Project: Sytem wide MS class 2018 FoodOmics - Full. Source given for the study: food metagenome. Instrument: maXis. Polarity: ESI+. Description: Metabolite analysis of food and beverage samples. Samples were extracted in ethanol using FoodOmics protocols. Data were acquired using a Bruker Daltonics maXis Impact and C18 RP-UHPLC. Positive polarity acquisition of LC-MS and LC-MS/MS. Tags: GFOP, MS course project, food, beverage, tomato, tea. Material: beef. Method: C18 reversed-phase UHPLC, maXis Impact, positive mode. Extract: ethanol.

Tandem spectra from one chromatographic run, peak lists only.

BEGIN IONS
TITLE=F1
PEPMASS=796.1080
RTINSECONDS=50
623.0276 5
622.0254 44
176.0895 15
175.0869 100
158.0588 13
157.0762 29
130.0662 4
118.0651 18
END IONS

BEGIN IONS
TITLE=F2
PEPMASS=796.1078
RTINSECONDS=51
623.0303 6
622.0289 44
176.0912 12
175.0860 100
158.0579 16
157.0765 32
130.0668 3
119.0684 3
118.0643 31
END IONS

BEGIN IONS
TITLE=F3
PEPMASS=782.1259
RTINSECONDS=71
623.0350 4
622.0291 24
161.1070 17
145.0853 9
144.0809 100
END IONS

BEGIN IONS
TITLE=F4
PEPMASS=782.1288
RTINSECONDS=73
623.0340 2
622.0281 22
162.1120 2
161.1076 20
145.0843 13
144.0806 100
END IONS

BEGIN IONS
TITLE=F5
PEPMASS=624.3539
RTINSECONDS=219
622.0292 100
558.0171 4
540.0069 11
477.9898 4
475.9953 2
455.9862 2
393.9700 2
END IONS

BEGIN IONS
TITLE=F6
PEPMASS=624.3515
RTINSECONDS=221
622.0287 100
558.0168 3
540.0056 10
477.9894 4
475.9933 3
393.9708 2
END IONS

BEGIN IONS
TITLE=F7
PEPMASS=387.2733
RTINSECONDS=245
206.1343 11
205.1310 100
179.1251 2
178.1208 21
END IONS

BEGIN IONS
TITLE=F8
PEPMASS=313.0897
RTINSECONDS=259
311.0817 24
246.1042 3
245.1033 10
236.0336 2
230.0818 3
218.0236 7
173.0588 7
157.0793 10
157.0151 2
156.0768 100
156.0109 32
155.0690 7
154.0607 10
141.0536 6
109.0491 3
108.0452 23
93.0572 3
92.0505 7
END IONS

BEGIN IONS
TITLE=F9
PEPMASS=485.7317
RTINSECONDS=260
386.0566 12
385.0480 100
368.0440 6
367.0380 16
311.0802 28
245.1003 7
156.0803 15
108.0452 8
END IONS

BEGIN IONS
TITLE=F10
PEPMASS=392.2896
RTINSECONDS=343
392.2911 100
374.2800 15
364.2994 5
END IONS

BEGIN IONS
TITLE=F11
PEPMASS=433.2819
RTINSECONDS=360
137.0464 23
134.0689 11
133.0650 100
105.0699 5
END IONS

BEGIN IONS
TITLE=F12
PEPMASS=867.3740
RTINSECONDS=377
456.1698 3
455.1704 12
454.1719 30
453.1666 100
437.1941 2
END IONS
